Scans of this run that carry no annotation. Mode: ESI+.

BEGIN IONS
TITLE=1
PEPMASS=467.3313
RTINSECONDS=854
101.0756 88
216.9819 85
223.9805 80
239.9987 100
355.8302 100
399.1627 98
402.8136 85
410.7546 85
426.2116 90
462.7379 85
END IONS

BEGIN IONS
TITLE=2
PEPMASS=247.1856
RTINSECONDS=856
115.9690 24
135.9660 20
150.9582 24
163.9667 18
181.9790 26
185.9774 26
186.9961 18
212.8786 39
219.1732 100
230.8936 25
END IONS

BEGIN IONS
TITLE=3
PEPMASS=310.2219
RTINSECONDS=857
107.0829 16
149.0235 24
150.0454 12
150.0604 11
215.1473 12
219.1725 51
247.1685 100
247.1918 39
270.9916 16
286.8833 18
END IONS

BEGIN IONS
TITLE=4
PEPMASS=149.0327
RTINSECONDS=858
93.0330 10
93.0478 10
94.0457 10
108.0229 12
109.0787 12
116.9750 19
121.0289 100
121.0462 20
121.0572 12
123.9626 17
END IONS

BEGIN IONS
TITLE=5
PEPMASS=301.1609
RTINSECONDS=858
139.9781 52
148.9605 66
228.8994 69
235.8998 59
236.8855 51
251.9111 100
254.8856 56
261.8971 65
279.9019 49
285.0226 51
END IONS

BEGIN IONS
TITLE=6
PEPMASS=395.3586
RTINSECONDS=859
115.0803 61
115.9630 100
133.9709 48
149.0140 54
330.8337 57
333.8220 58
335.2698 47
351.8351 79
351.8463 62
377.3255 46
END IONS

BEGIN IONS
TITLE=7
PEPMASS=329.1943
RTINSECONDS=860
161.1359 22
169.8733 22
224.9529 22
229.8653 22
231.8889 32
235.8939 32
263.8905 100
266.9695 22
277.2135 22
281.8959 27
END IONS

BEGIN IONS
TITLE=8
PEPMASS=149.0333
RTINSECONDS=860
92.0264 2
93.0333 8
105.0351 2
108.0197 3
109.0284 3
111.0418 6
121.0287 100
121.0392 55
122.0317 17
123.9644 4
END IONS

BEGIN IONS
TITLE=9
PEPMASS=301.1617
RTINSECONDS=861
113.0603 37
169.0383 43
196.1337 43
220.8664 40
230.8912 62
234.9058 37
251.9126 60
277.9116 61
279.9065 38
301.1655 100
END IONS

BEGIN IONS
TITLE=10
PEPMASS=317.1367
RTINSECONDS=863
76.9337 32
161.0523 32
199.9424 32
244.2984 31
251.9133 100
252.9149 30
253.8946 29
253.9080 37
282.2522 29
293.9532 37
END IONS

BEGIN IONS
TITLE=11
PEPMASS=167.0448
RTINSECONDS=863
92.0287 12
98.0983 22
107.0434 14
107.0514 20
111.0428 16
121.0471 12
130.0700 12
149.0197 100
149.0719 16
153.0777 10
END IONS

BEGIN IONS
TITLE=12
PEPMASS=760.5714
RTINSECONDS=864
109.1015 6
123.1159 5
184.0686 11
239.2350 8
263.2373 6
350.2633 5
427.8281 6
575.5031 100
576.5029 26
760.5643 6
END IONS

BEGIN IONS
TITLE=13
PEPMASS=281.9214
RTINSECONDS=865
121.0284 11
121.0429 10
122.0323 8
149.0233 100
150.0265 63
150.0399 11
151.0303 11
251.9065 9
261.8902 7
280.1034 8
END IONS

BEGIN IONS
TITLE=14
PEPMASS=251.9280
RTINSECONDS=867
115.9597 40
133.9753 100
147.0008 28
151.9453 23
155.1453 24
164.9356 24
185.9780 23
226.9249 26
228.9147 23
245.8753 24
END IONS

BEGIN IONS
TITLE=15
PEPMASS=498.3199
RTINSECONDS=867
88.0410 7
106.0467 13
260.0467 16
313.2761 100
313.3029 14
313.3259 7
314.2843 13
326.2658 12
393.2390 40
480.2750 8
END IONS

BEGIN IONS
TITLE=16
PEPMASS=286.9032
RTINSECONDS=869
116.9718 89
233.8997 81
251.9093 97
253.9072 100
256.8874 80
261.8911 67
262.8874 78
263.8910 73
279.9098 93
285.3326 84
END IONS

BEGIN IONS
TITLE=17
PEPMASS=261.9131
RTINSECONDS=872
122.9849 37
209.8933 100
233.8987 88
233.9110 41
237.8923 46
251.9095 84
252.9113 40
256.8889 46
256.9059 41
260.1428 54
END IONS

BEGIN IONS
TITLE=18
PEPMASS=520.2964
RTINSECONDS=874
109.1017 24
190.9015 26
207.9988 41
298.3450 29
313.2771 39
337.2701 32
415.2126 26
433.2305 100
503.3006 23
518.5178 22
END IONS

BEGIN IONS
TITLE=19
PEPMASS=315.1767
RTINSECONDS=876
97.1031 42
133.9730 68
139.0758 43
185.0918 39
229.9883 43
234.8988 43
245.2228 57
268.2635 58
274.9396 42
279.2389 100
END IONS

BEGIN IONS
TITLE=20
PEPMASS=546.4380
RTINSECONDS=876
89.0596 19
133.0856 45
177.1136 20
291.2380 29
335.2580 32
403.2279 44
529.3717 100
529.4635 17
530.3689 25
530.3975 26
END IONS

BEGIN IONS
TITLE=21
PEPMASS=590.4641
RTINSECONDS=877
121.0648 19
247.2048 20
293.1795 18
301.1430 63
315.1563 100
315.2000 17
317.1914 41
318.1949 23
573.3925 42
574.3995 28
END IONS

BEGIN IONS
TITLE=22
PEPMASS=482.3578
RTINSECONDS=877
183.0461 16
280.8420 18
283.1728 19
289.2025 18
320.8416 17
321.2969 17
341.2980 100
343.8182 18
480.1474 17
482.3639 16
END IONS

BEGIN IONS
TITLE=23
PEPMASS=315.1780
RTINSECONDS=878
147.1122 28
227.1417 22
228.8942 37
251.9075 49
274.9193 24
275.9227 62
278.9059 24
279.2358 22
313.2965 23
315.1815 100
END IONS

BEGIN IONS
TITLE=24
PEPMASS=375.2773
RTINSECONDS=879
90.0641 34
123.9392 37
141.0670 34
195.0333 33
221.8941 37
226.8870 41
265.0570 33
328.8328 44
352.8334 39
375.2817 100
END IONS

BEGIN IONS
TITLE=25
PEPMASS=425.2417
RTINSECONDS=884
151.0993 18
209.9037 15
211.0230 17
217.1195 17
227.1371 15
281.1340 18
355.8164 20
360.7998 27
365.1996 100
381.8286 20
END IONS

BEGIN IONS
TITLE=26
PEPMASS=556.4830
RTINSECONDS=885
89.0605 12
133.0877 20
156.0407 9
177.1088 14
221.1331 9
371.2253 100
371.2676 15
372.2087 8
372.2298 31
539.4073 17
END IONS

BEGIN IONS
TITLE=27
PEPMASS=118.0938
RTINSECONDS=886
75.5769 100
85.0484 69
90.1382 92
94.2240 54
115.5019 54
116.5424 92
END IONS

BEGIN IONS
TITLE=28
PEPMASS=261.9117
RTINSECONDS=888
116.9687 40
118.0860 52
177.9563 45
192.0115 31
209.8982 67
228.8966 34
237.8900 40
239.0770 30
256.8857 100
260.2315 65
END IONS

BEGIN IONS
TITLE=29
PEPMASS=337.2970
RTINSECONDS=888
151.0964 100
161.1301 23
169.8812 39
219.8733 43
236.8738 21
248.8995 30
275.9025 21
318.1546 21
320.9211 26
335.2586 21
END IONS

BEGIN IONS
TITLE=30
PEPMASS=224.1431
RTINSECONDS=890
91.0559 52
93.0719 34
96.9420 22
103.0552 16
114.9458 23
119.0462 26
132.9790 18
161.9729 20
165.0554 100
187.9676 21
END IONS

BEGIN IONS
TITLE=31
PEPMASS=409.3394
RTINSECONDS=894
101.0685 100
133.1001 59
187.1124 89
195.1336 81
201.0912 70
237.1707 66
239.1504 77
259.1507 68
293.2229 71
363.3050 70
END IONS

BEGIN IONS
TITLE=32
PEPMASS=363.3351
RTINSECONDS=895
97.0978 11
133.0850 11
138.0469 9
151.1030 12
152.0629 30
153.0708 10
167.1073 8
251.0464 100
251.0669 10
327.0551 10
END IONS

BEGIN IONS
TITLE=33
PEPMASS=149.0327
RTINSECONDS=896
82.9928 17
106.9047 20
110.0610 21
116.9691 17
121.0300 34
121.0404 25
123.9655 100
123.9746 36
131.0338 21
146.9774 33
END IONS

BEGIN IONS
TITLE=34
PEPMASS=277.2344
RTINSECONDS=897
79.0528 5
91.0515 6
93.0678 5
107.0867 8
121.0268 8
133.0202 6
135.1165 4
149.0226 100
219.0603 24
249.2215 6
END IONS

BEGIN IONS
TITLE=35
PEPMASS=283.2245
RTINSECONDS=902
109.1004 28
151.1501 28
171.0801 88
213.1152 32
213.1295 87
227.1391 52
233.8993 26
238.8751 25
241.1614 50
251.9120 100
END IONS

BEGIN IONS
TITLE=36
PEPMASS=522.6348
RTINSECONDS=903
270.3115 71
270.3150 97
271.3241 23
271.3354 20
298.3477 100
327.2018 26
399.7824 24
495.8289 25
495.8430 24
509.4021 18
END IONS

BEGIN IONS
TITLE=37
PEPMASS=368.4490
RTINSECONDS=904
133.1132 9
151.1425 10
173.1324 14
197.0862 10
199.1531 11
227.1263 36
227.1431 14
322.2663 9
327.0741 9
368.4507 100
END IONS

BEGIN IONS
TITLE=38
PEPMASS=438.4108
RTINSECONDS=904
122.0938 9
133.0866 26
133.0893 26
177.1132 39
239.1263 10
239.1513 100
402.3422 10
421.3510 55
421.3689 26
436.2537 9
END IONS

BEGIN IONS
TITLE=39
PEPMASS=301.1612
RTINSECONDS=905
89.0573 100
95.0848 55
143.1052 57
162.9071 57
169.1000 49
211.8845 49
237.8983 74
241.1669 54
269.1651 63
272.1344 52
END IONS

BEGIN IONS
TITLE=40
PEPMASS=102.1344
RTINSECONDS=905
73.7476 12
82.3344 25
84.0659 42
87.6759 17
100.0758 100
END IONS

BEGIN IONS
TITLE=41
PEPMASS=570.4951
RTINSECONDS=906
89.0592 13
133.0855 12
177.1103 15
265.1667 5
371.2261 100
371.2815 8
372.2296 17
553.4164 6
553.4355 13
554.4361 5
END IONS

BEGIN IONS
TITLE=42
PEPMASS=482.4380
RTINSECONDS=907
89.0584 15
133.0855 18
177.1128 18
195.1213 5
271.2624 4
283.1762 100
283.2238 5
284.1845 14
465.3818 18
465.4027 5
END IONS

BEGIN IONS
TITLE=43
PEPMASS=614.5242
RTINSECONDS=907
89.0597 13
133.0877 13
177.1093 20
299.0592 14
300.0537 12
356.0669 24
356.0793 16
357.0660 26
415.2535 100
416.2628 12
END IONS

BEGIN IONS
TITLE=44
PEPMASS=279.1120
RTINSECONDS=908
121.0253 5
149.0234 100
157.0264 6
171.0366 6
201.0478 8
202.0345 5
202.0477 5
219.0569 26
219.0849 9
241.8616 4
END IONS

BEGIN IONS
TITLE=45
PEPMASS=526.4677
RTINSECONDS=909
89.0580 13
133.0859 16
177.1108 17
221.1367 11
327.2007 100
328.2088 12
509.4048 31
523.5978 20
524.5994 8
524.6053 10
END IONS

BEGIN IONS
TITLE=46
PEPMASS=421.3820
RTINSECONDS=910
127.1111 51
138.1081 31
149.0231 98
239.1497 85
255.2298 100
317.1724 32
381.8600 32
403.1056 49
407.3369 38
419.2448 62
END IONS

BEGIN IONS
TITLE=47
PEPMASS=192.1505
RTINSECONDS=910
79.0548 22
90.0438 15
105.0694 100
106.0732 18
107.0499 68
107.0751 13
133.0661 91
134.0687 12
135.0438 77
135.0548 23
END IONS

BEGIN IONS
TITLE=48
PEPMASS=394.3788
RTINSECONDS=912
89.0601 12
107.0702 4
133.0879 16
151.0956 4
177.1106 7
195.1229 100
195.1591 3
196.1250 12
375.3054 5
377.3262 4
END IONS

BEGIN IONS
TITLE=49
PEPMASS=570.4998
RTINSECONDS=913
89.0604 37
157.0103 20
264.2705 33
282.2816 50
300.2907 32
371.2253 89
553.4265 37
554.4378 16
554.5143 100
555.5621 18
END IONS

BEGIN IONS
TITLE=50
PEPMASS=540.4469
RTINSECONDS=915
89.0609 63
133.0844 91
327.0493 61
327.1974 93
331.2178 61
360.0762 68
360.0892 63
495.3816 56
495.4008 100
540.4547 64
END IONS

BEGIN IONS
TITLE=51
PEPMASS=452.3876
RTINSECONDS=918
89.0584 14
133.0840 12
177.1116 14
205.1054 10
213.2236 10
239.1496 45
407.3361 100
407.3700 13
408.3433 16
450.3216 11
END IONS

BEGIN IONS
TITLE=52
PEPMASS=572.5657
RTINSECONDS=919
264.2576 13
264.2718 18
265.2528 22
282.2768 66
300.2909 14
371.2300 14
536.5078 15
554.5161 100
555.5159 24
555.5225 22
END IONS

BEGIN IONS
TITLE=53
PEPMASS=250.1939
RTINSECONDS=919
135.0436 25
152.0586 28
159.0923 22
175.0093 23
189.0848 26
196.0244 26
196.9663 100
223.9791 23
233.0326 24
248.2380 40
END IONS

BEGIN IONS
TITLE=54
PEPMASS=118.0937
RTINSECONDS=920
70.9147 39
86.0921 100
110.9122 29
END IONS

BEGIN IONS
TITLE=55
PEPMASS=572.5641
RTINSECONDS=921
133.0846 20
254.2866 17
264.2668 52
282.2774 70
371.2260 23
371.2496 19
553.4312 21
554.5052 100
555.5252 73
570.4473 23
END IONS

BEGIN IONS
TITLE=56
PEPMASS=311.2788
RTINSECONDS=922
142.9380 100
197.1018 18
239.1470 31
270.2818 19
279.2205 18
308.8955 18
309.1284 36
309.1333 52
309.1382 28
309.3665 18
END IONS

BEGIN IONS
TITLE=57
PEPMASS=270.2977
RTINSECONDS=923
121.0825 5
158.1547 100
159.1611 5
172.1695 5
192.1091 4
202.8927 5
239.0865 4
241.9874 10
252.0976 4
252.2605 5
END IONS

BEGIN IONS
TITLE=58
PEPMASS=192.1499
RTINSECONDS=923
89.0394 12
103.0551 12
105.0708 100
107.0494 41
108.9020 10
133.0673 86
133.0841 11
134.0687 7
135.0452 64
190.1451 7
END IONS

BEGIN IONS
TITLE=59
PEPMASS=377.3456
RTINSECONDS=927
157.1015 100
159.1183 74
183.1124 69
195.1181 72
252.1874 72
253.1945 81
277.9074 77
335.2587 70
341.0631 81
375.2468 60
END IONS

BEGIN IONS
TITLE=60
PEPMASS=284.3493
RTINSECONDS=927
81.0697 72
91.0533 56
95.0878 66
172.1719 100
191.0666 72
211.1298 74
219.8869 66
226.8903 60
265.2540 58
282.2849 88
END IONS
